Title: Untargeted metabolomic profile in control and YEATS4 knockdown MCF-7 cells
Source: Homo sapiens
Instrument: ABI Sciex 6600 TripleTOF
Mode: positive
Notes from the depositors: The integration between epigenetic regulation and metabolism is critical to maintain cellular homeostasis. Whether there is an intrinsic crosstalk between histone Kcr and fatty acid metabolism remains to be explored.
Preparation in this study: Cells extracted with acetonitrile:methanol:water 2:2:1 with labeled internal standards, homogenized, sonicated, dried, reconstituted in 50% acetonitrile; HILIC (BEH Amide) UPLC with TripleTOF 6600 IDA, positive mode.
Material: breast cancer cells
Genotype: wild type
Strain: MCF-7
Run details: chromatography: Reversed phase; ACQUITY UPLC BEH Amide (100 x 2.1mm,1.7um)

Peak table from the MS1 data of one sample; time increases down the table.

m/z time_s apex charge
831.621 492 8.4e3 3
832.123 492 8.0e3 -
993.147 492 7.4e3 -
621.847 492 6.2e3 -
997.941 492 6.0e3 -
998.146 492 5.0e3 -
621.972 492 4.2e3 -
998.548 492 3.4e3 -
715.527 492 3.1e3 -
831.458 492 3.1e3 -
857.451 492 2.5e3 -
715.245 492 2.3e3 -
715.672 492 2.2e3 -
987.950 492 2.2e3 1
844.616 492 1.9e3 -
834.287 492 1.7e3 3
858.610 492 1.4e3 -
697.671 492 1.4e3 -
736.266 493 5.5e3 -
883.118 493 5.1e3 1
736.100 493 5.0e3 3
998.344 493 4.5e3 -
834.453 493 4.1e3 -
888.118 493 3.8e3 -
887.917 493 3.5e3 -
1103.645 493 3.5e3 2
834.788 493 2.9e3 2
832.461 493 2.9e3 -
739.933 493 2.7e3 -
736.599 493 2.6e3 -
887.319 493 2.6e3 1
712.250 493 2.2e3 -
740.097 493 2.0e3 -
744.117 493 1.8e3 -
710.961 493 1.7e3 1
830.791 493 1.6e3 -
631.086 493 1.5e3 -
1109.147 493 1.5e3 2
841.454 493 1.4e3 -
1001.546 493 1.3e3 1
883.320 493 5.8e3 -
1054.390 493 5.6e3 1
883.520 493 5.4e3 -
887.717 493 4.2e3 -
887.517 493 3.1e3 -
882.920 493 2.9e3 1
1032.407 493 2.4e3 1
1109.397 493 2.3e3 -
1103.400 493 2.1e3 2
712.392 493 2.0e3 -
368.155 493 1.4e3 -
663.714 493 1.3e3 -
204.160 493 1.3e3 -
735.932 494 1.5e3 -
663.543 494 1.4e3 3
740.266 494 1.3e3 -
830.629 494 1.3e3 3
176.128 495 9.8e3 1
307.600 495 1.8e3 -
358.199 495 9.9e3 1
189.141 495 4.5e3 -
284.043 495 2.7e3 -
298.107 495 2.4e3 -
129.106 495 2.0e3 -
401.157 495 1.9e3 1
332.574 495 1.5e3 2
444.048 495 1.4e3 -
744.110 495 1.3e3 1
116.074 496 6.4e3 1
128.074 496 3.3e3 -
279.698 496 1.5e3 -
188.145 497 1.8e3 -
222.038 497 1.6e3 -
706.109 497 1.3e3 -
1170.466 498 3.7e3 1
1175.422 498 2.3e3 1
570.832 499 1.8e3 -
570.579 499 1.4e3 2
225.215 500 2.9e3 1
1095.535 500 1.4e3 -
705.968 500 1.3e3 -
886.372 501 1.7e3 -
425.061 501 1.7e3 -
280.106 501 1.3e3 -
364.217 501 3.3e3 2
521.340 504 3.0e3 2
487.232 504 1.9e3 1
426.064 505 1.6e3 -
158.097 505 4.6e3 -
250.103 505 3.4e3 -
671.031 506 1.8e3 3
230.644 506 1.2e3 2
400.163 508 5.2e3 -
425.060 508 1.4e3 -
70.067 509 4.1e3 -
373.259 509 2.5e3 1
403.216 509 2.0e3 1
260.207 509 8.6e3 1
273.664 510 1.5e3 2
72.083 511 4.6e3 1
660.005 512 1.6e3 -
952.336 512 1.6e3 3
781.644 512 1.6e3 -
714.674 512 5.3e3 -
714.840 512 4.0e3 -
779.645 512 3.8e3 -
952.564 512 2.8e3 -
857.509 512 2.7e3 -
1071.510 512 2.5e3 -
1071.632 512 2.5e3 -
952.452 512 2.1e3 3
715.007 512 2.0e3 -
659.856 512 2.0e3 -
857.709 512 2.0e3 -
955.117 512 1.9e3 -
1071.384 512 1.8e3 2
859.607 512 1.8e3 -
716.588 512 1.8e3 -
955.003 512 1.8e3 -
952.900 512 1.6e3 -
1074.255 512 1.5e3 -
954.893 512 1.4e3 3
955.341 512 1.4e3 -
1074.381 512 1.4e3 -
1071.258 512 1.3e3 2
179.135 514 4.6e3 2
230.195 515 1.4e3 -
485.328 517 6.3e3 1
234.653 517 1.5e3 2
299.202 519 1.6e3 1
343.247 519 2.6e3 1
358.199 520 1.8e3 -
298.199 521 1.0e4 -
185.636 521 1.4e3 -
409.227 527 2.6e3 1
95.063 529 2.2e3 -
83.063 530 4.0e3 -
233.664 534 5.6e3 2
466.321 534 1.4e3 1
111.077 534 3.8e3 -
145.012 535 1.7e3 -
157.085 544 6.2e3 -
93.047 546 3.0e3 -
503.338 549 1.7e3 1
252.174 550 5.2e3 1
252.674 551 1.3e3 2
178.065 568 2.7e3 -
122.085 568 1.4e3 -
301.153 571 1.4e3 1
208.177 572 5.7e3 1
237.205 572 3.3e3 -
708.541 572 2.8e3 1
680.509 572 1.7e3 1
663.481 573 2.2e3 1
537.418 573 1.7e3 1
560.493 573 1.6e3 1
532.459 573 1.4e3 1
169.139 573 4.2e3 -
515.433 573 1.4e3 1
647.486 575 1.4e3 1
353.949 575 1.8e3 -
130.054 581 4.3e3 1
228.204 600 1.4e3 -
518.921 600 1.2e3 1
239.098 617 1.6e3 -
511.493 631 4.1e3 -
124.062 648 1.3e3 -
124.090 653 1.7e3 -
124.090 658 1.7e3 -
124.062 660 1.3e3 -
515.433 665 1.3e3 -
124.062 668 1.5e3 -
124.090 676 2.1e3 -
124.062 683 1.5e3 -
124.090 690 1.8e3 -
124.062 697 1.3e3 -
124.090 704 1.4e3 -
124.062 705 1.4e3 -
